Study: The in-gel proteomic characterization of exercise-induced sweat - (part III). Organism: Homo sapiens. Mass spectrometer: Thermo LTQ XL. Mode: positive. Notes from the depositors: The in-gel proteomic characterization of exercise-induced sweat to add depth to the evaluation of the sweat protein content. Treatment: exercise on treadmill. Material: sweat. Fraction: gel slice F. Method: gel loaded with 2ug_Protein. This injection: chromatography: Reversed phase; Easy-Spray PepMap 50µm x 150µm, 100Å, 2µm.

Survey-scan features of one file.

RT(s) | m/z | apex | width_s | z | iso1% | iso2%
3382 | 1826.739 | 2.2e4 | 32 | - | - | -
3382 | 1365.061 | 2.1e4 | 24 | 1 | 55 | -
3382 | 1827.074 | 2.1e4 | 40 | - | - | -
3382 | 1358.816 | 2.1e4 | 40 | - | - | -
3382 | 1365.311 | 2.1e4 | 24 | - | - | -
3382 | 1369.060 | 2.0e4 | 32 | 1 | 124 | -
3382 | 1817.428 | 2.0e4 | 32 | - | - | -
3382 | 1363.322 | 1.9e4 | 40 | 2 | 238 | -
3382 | 1818.754 | 1.7e4 | 32 | - | - | -
3382 | 1368.808 | 1.5e4 | 32 | 2 | 130 | -
3382 | 1375.299 | 1.5e4 | 32 | - | - | -
3382 | 1363.070 | 1.2e4 | 32 | - | - | -
3382 | 1811.420 | 8.9e3 | 32 | 3 | 333 | -
3382 | 1379.789 | 7.8e3 | 40 | - | - | -
3382 | 1825.074 | 7.7e3 | 32 | - | - | -
3382 | 1377.337 | 5.7e3 | 48 | 1 | 121 | -
3382 | 1116.381 | 4.1e3 | 32 | - | - | -
3382 | 1837.714 | 2.6e3 | 48 | - | - | -
3390 | 815.212 | 2.2e3 | 120 | - | - | -
3398 | 1354.813 | 4.1e4 | 32 | 2 | 85 | -
3398 | 1354.564 | 3.2e4 | 32 | 2 | 131 | -
3398 | 1806.079 | 1.5e4 | 32 | - | - | -
3398 | 1354.313 | 1.3e4 | 32 | - | - | -
3398 | 1806.415 | 1.3e4 | 32 | - | - | -
3414 | 558.420 | 4.5e4 | 47 | 1 | 25 | -
3414 | 519.137 | 6.7e3 | 593 | - | - | -
3414 | 428.890 | 3.4e3 | 142 | - | - | -
3414 | 579.349 | 2.4e3 | 55 | - | - | -
3422 | 686.468 | 4.3e4 | 23 | 1 | 33 | -
3422 | 668.458 | 1.1e4 | 23 | - | - | -
3422 | 607.401 | 4.7e3 | 95 | - | - | -
3422 | 1371.800 | 4.3e3 | 80 | - | - | -
3422 | 483.933 | 4.1e3 | 103 | - | - | -
3422 | 585.420 | 4.0e3 | 31 | - | - | -
3422 | 407.299 | 3.9e3 | 47 | - | - | -
3429 | 1814.077 | 9.3e3 | 55 | - | - | -
3429 | 1366.308 | 8.2e3 | 80 | - | - | -
3429 | 651.143 | 2.4e3 | 111 | - | - | -
3445 | 424.895 | 2.6e3 | 47 | - | - | -
3454 | 928.152 | 7.5e3 | 112 | - | - | -
3454 | 928.317 | 5.8e3 | 104 | - | - | -
3462 | 1355.063 | 2.0e4 | 33 | 2 | 157 | -
3462 | 1355.816 | 1.5e4 | 65 | - | - | -
3462 | 1813.096 | 1.1e4 | 25 | 1 | 112 | -
3462 | 1360.815 | 9.8e3 | 56 | - | - | -
3462 | 1813.749 | 9.8e3 | 64 | - | - | -
3462 | 1806.751 | 9.5e3 | 64 | - | - | -
3462 | 1356.315 | 7.5e3 | 57 | - | - | -
3462 | 894.477 | 6.6e3 | 41 | - | - | -
3462 | 1364.073 | 5.5e3 | 41 | - | - | -
3470 | 808.584 | 4.3e4 | 49 | - | - | -
3470 | 808.383 | 3.8e4 | 49 | - | - | -
3470 | 808.183 | 1.5e4 | 41 | 1 | 65 | -
3470 | 800.024 | 8.3e3 | 41 | - | - | -
3470 | 1112.579 | 6.5e3 | 80 | 1 | 66 | -
3470 | 367.992 | 3.1e3 | 175 | - | - | -
3479 | 1010.479 | 6.3e4 | 41 | 1 | 18 | -
3479 | 1010.228 | 5.1e4 | 41 | 2 | 115 | -
3479 | 1010.980 | 3.6e4 | 41 | - | - | -
3479 | 808.785 | 3.5e4 | 57 | - | - | -
3479 | 561.359 | 2.9e4 | 40 | - | - | -
3479 | 1009.977 | 2.8e4 | 41 | - | - | -
3479 | 799.823 | 2.1e4 | 33 | - | - | -
3479 | 999.527 | 1.6e4 | 32 | - | - | -
3479 | 371.315 | 1.3e4 | 716 | 1 | 26 | -
3479 | 1196.604 | 1.3e4 | 32 | 1 | 70 | -
3479 | 1112.779 | 1.1e4 | 41 | 1 | 47 | -
3479 | 1000.030 | 8.1e3 | 56 | - | - | -
3479 | 818.253 | 8.0e3 | 53 | 1 | 51 | -
3479 | 1079.987 | 6.8e3 | 46 | - | - | -
3479 | 799.423 | 6.6e3 | 72 | - | - | -
3487 | 804.275 | 2.6e4 | 31 | 1 | 46 | -
3487 | 1087.577 | 1.8e4 | 55 | - | - | -
3487 | 381.224 | 1.3e4 | 38 | - | - | -
3487 | 999.277 | 1.1e4 | 24 | - | - | -
3487 | 1087.984 | 6.7e3 | 32 | - | - | -
3487 | 1202.608 | 4.0e3 | 78 | - | - | -
3487 | 1298.802 | 3.1e3 | 49 | - | - | -
3487 | 573.595 | 2.6e3 | 49 | - | - | -
3494 | 389.268 | 1.6e4 | 46 | - | - | -
3494 | 892.475 | 2.9e3 | 48 | - | - | -
3502 | 367.269 | 5.4e4 | 51 | - | - | -
3502 | 425.309 | 3.4e4 | 29 | - | - | -
3502 | 353.229 | 2.2e4 | 29 | - | - | -
3502 | 351.216 | 1.5e4 | 36 | - | - | -
3502 | 391.208 | 1.5e4 | 36 | - | - | -
3502 | 369.226 | 1.4e4 | 29 | - | - | -
3502 | 364.269 | 4.0e3 | 43 | - | - | -
3502 | 351.263 | 4.0e3 | 67 | - | - | -
3508 | 371.279 | 2.4e4 | 28 | - | - | -
3508 | 367.210 | 9.7e3 | 36 | - | - | -
3508 | 353.268 | 5.7e3 | 28 | - | - | -
3523 | 712.250 | 5.1e4 | 29 | 1 | 38 | -
3523 | 369.263 | 7.6e3 | 29 | - | - | -
3530 | 523.383 | 4.4e4 | 44 | - | - | -
3530 | 581.425 | 2.2e4 | 31 | 1 | 31 | -
3530 | 639.467 | 9.4e3 | 31 | - | - | -
3530 | 760.545 | 4.1e3 | 32 | - | - | -
3538 | 776.571 | 1.6e4 | 24 | - | - | -
3538 | 707.454 | 5.7e3 | 65 | - | - | -
3555 | 779.512 | 6.2e3 | 42 | 1 | 38 | -
3555 | 664.457 | 3.3e3 | 34 | - | - | -
3555 | 603.407 | 3.1e3 | 42 | - | - | -
3563 | 621.417 | 7.4e4 | 76 | 1 | 32 | 6
3563 | 563.375 | 1.2e4 | 76 | 1 | 28 | -
3563 | 948.691 | 2.6e3 | 34 | - | - | -
3563 | 736.488 | 2.6e3 | 76 | - | - | -
3572 | 964.712 | 4.2e4 | 25 | 1 | 48 | 16
3572 | 619.401 | 1.1e4 | 76 | - | - | -
3572 | 677.443 | 1.1e4 | 76 | - | - | -
3572 | 971.673 | 8.8e3 | 25 | - | - | -
3572 | 681.464 | 7.9e3 | 76 | - | - | -
3572 | 683.432 | 4.9e3 | 25 | - | - | -
3572 | 723.486 | 2.8e3 | 34 | - | - | -
3572 | 934.666 | 1.4e3 | 34 | - | - | -
3572 | 562.362 | 9.7e2 | 51 | - | - | -
3572 | 815.432 | 9.1e2 | 51 | - | - | -
3580 | 661.448 | 2.0e3 | 34 | - | - | -
3589 | 505.333 | 4.0e3 | 76 | 1 | 27 | -
3589 | 665.444 | 7.5e2 | 51 | - | - | -
3597 | 639.627 | 3.9e3 | 51 | 1 | 51 | -
3597 | 591.370 | 2.8e3 | 76 | - | - | -
3597 | 533.329 | 9.7e2 | 68 | - | - | -
3597 | 635.396 | 9.5e2 | 51 | - | - | -
3597 | 624.425 | 9.2e2 | 59 | - | - | -
3597 | 487.322 | 8.5e2 | 59 | - | - | -
3597 | 545.364 | 7.9e2 | 42 | - | - | -
3597 | 619.437 | 6.9e2 | 51 | - | - | -
3605 | 352.339 | 3.0e4 | 50 | 1 | 21 | 4
3605 | 826.258 | 1.9e4 | 25 | - | - | -
3605 | 674.504 | 6.2e3 | 50 | 1 | 32 | -
3605 | 1072.306 | 5.7e3 | 42 | 1 | 105 | 91
3605 | 1146.325 | 3.2e3 | 34 | 1 | 103 | -
3605 | 1129.315 | 3.1e3 | 34 | 1 | 78 | -
3605 | 398.240 | 2.2e3 | 42 | - | - | -
3605 | 503.317 | 1.7e3 | 68 | - | - | -
3605 | 447.292 | 1.3e3 | 76 | - | - | -
3605 | 616.462 | 1.2e3 | 51 | - | - | -
3605 | 1113.290 | 1.1e3 | 42 | - | - | -
3605 | 429.282 | 1.1e3 | 34 | - | - | -
3605 | 696.436 | 9.4e2 | 59 | - | - | -
3605 | 520.137 | 8.7e2 | 33 | - | - | -
3605 | 429.263 | 7.9e2 | 51 | - | - | -
3605 | 409.292 | 5.9e2 | 68 | - | - | -
3614 | 712.250 | 7.3e4 | 41 | 1 | 47 | 8
3614 | 551.502 | 4.6e4 | 33 | 1 | 40 | -
3614 | 591.495 | 2.0e4 | 33 | 1 | 36 | -
3614 | 381.279 | 1.7e4 | 33 | 1 | 17 | -
3614 | 734.232 | 1.3e4 | 33 | 1 | 44 | -
3614 | 586.539 | 1.1e4 | 33 | 1 | 33 | -
3614 | 663.452 | 7.4e3 | 33 | 1 | 52 | -
3614 | 1148.325 | 4.0e3 | 34 | - | - | -
3614 | 397.274 | 3.9e3 | 33 | - | - | -
3614 | 643.586 | 3.9e3 | 25 | - | - | -
3614 | 756.213 | 3.2e3 | 33 | - | - | -
3614 | 607.174 | 3.1e3 | 33 | - | - | -
3614 | 383.295 | 2.9e3 | 33 | - | - | -
3614 | 411.122 | 2.6e3 | 33 | - | - | -
3614 | 441.297 | 2.6e3 | 33 | - | - | -
3614 | 371.162 | 2.4e3 | 33 | - | - | -
3614 | 419.315 | 2.4e3 | 25 | - | - | -
3614 | 395.258 | 2.2e3 | 41 | - | - | -
3614 | 531.142 | 1.9e3 | 33 | - | - | -
3614 | 620.436 | 1.9e3 | 25 | - | - | -
3614 | 355.266 | 1.9e3 | 41 | - | - | -
3614 | 357.282 | 1.2e3 | 33 | - | - | -
3614 | 685.434 | 1.0e3 | 51 | - | - | -
3614 | 355.283 | 7.9e2 | 34 | - | - | -
3622 | 371.101 | 3.1e4 | 41 | - | - | -
3622 | 891.974 | 5.7e3 | 91 | 2 | 99 | -
3630 | 801.740 | 2.0e4 | 74 | 3 | 128 | -
3630 | 1202.109 | 8.9e3 | 25 | 2 | 172 | -
3630 | 1196.604 | 6.4e3 | 25 | 1 | 53 | -
3630 | 809.734 | 5.3e3 | 25 | - | - | -
3630 | 859.389 | 3.3e3 | 82 | - | - | -
3639 | 882.408 | 1.3e3 | 33 | - | - | -
3647 | 1010.981 | 7.0e4 | 34 | - | - | -
3647 | 1009.978 | 6.1e4 | 25 | - | - | -
3647 | 999.277 | 4.5e4 | 25 | 2 | 109 | -
3647 | 818.256 | 2.5e3 | 75 | - | - | -
3647 | 366.140 | 1.5e3 | 66 | - | - | -
3656 | 1113.180 | 7.5e4 | 34 | - | - | -
3656 | 1112.980 | 7.2e4 | 34 | 1 | 19 | -
3656 | 1112.780 | 6.0e4 | 34 | 1 | 34 | -
3656 | 1113.380 | 5.8e4 | 34 | - | - | -
3656 | 1116.379 | 4.5e4 | 34 | - | - | -
3656 | 927.484 | 4.1e4 | 34 | 3 | 114 | -
3656 | 1116.179 | 3.9e4 | 34 | - | - | -
3656 | 930.317 | 3.9e4 | 34 | - | - | -
3656 | 1112.580 | 3.1e4 | 25 | 1 | 89 | -
3656 | 1115.978 | 2.9e4 | 34 | 1 | 41 | -
3656 | 1116.580 | 2.8e4 | 34 | - | - | -
3656 | 927.318 | 2.7e4 | 42 | 3 | 185 | -
3656 | 930.150 | 2.0e4 | 25 | 3 | 117 | -
3656 | 1390.974 | 1.8e4 | 34 | 1 | 30 | -
3656 | 930.650 | 1.8e4 | 34 | - | - | -
3656 | 1116.779 | 1.7e4 | 50 | - | - | -
3656 | 1115.780 | 1.4e4 | 25 | - | - | -
3656 | 1390.724 | 1.1e4 | 34 | 2 | 216 | -
3656 | 929.984 | 1.1e4 | 42 | - | - | -
3656 | 1120.570 | 9.7e3 | 42 | - | - | -
3656 | 1395.473 | 9.4e3 | 34 | - | - | -
3656 | 1391.474 | 8.7e3 | 34 | - | - | -
3656 | 1120.772 | 6.6e3 | 50 | - | - | -
3656 | 1110.376 | 5.3e3 | 50 | - | - | -
3656 | 1161.905 | 2.5e3 | 50 | - | - | -
3664 | 830.291 | 1.4e4 | 41 | 1 | 65 | -
3664 | 848.302 | 3.7e3 | 58 | - | - | -
3664 | 871.430 | 3.1e3 | 49 | 2 | 160 | -
3664 | 931.480 | 2.8e3 | 50 | - | - | -
3664 | 573.597 | 2.3e3 | 50 | - | - | -
3664 | 758.220 | 1.8e3 | 74 | - | - | -
3672 | 802.260 | 2.9e4 | 49 | 1 | 51 | -
3672 | 862.281 | 5.4e3 | 40 | - | - | -
3672 | 871.178 | 3.2e3 | 41 | 2 | 159 | -
3672 | 967.703 | 2.9e3 | 41 | - | - | -
3672 | 657.234 | 2.6e3 | 58 | - | - | -
3672 | 846.224 | 2.2e3 | 33 | - | - | -
3672 | 705.373 | 2.0e3 | 75 | - | - | -
3696 | 393.297 | 7.2e3 | 71 | 1 | 25 | -
3703 | 413.265 | 1.9e3 | 99 | - | - | -
3705 | 367.992 | 2.4e3 | 88 | - | - | -
3705 | 1689.615 | 2.2e3 | 15 | - | - | -
3711 | 1210.370 | 2.0e3 | 23 | - | - | -
3714 | 1537.552 | 4.4e3 | 37 | - | - | -
3714 | 1694.206 | 3.9e3 | 22 | - | - | -
3714 | 1539.097 | 3.4e3 | 30 | - | - | -
3714 | 1695.911 | 3.1e3 | 30 | - | - | -
3714 | 1691.209 | 2.1e3 | 21 | - | - | -
3714 | 1211.728 | 2.0e3 | 19 | - | - | -
3714 | 1302.085 | 2.0e3 | 17 | - | - | -
3745 | 352.339 | 1.8e3 | 19 | - | - | -
3745 | 476.381 | 4.3e2 | 31 | - | - | -
3748 | 371.944 | 5.8e2 | 30 | - | - | -
3753 | 399.005 | 7.8e2 | 25 | - | - | -
3753 | 477.000 | 6.5e2 | 25 | - | - | -
3764 | 353.242 | 8.0e2 | 30 | - | - | -
3764 | 400.350 | 7.9e2 | 78 | - | - | -
3764 | 375.852 | 6.0e2 | 40 | - | - | -
3766 | 549.022 | 5.3e2 | 59 | - | - | -
3766 | 409.440 | 5.0e2 | 39 | - | - | -
3770 | 611.182 | 6.2e2 | 31 | - | - | -
3770 | 1521.650 | 5.2e2 | 30 | - | - | -
3784 | 375.094 | 5.8e2 | 30 | - | - | -
3788 | 356.774 | 6.3e2 | 40 | - | - | -
3794 | 350.788 | 1.1e3 | 56 | - | - | -
3794 | 756.248 | 5.5e2 | 29 | - | - | -
3799 | 431.068 | 1.0e3 | 80 | - | - | -
3799 | 357.830 | 7.1e2 | 48 | - | - | -
3799 | 363.818 | 6.9e2 | 38 | - | - | -
3807 | 350.810 | 8.1e2 | 53 | - | - | -
3807 | 360.807 | 6.1e2 | 64 | - | - | -
3812 | 368.903 | 9.8e2 | 12 | - | - | -
3814 | 358.890 | 8.0e2 | 22 | - | - | -
3814 | 541.120 | 5.8e2 | 22 | - | - | -
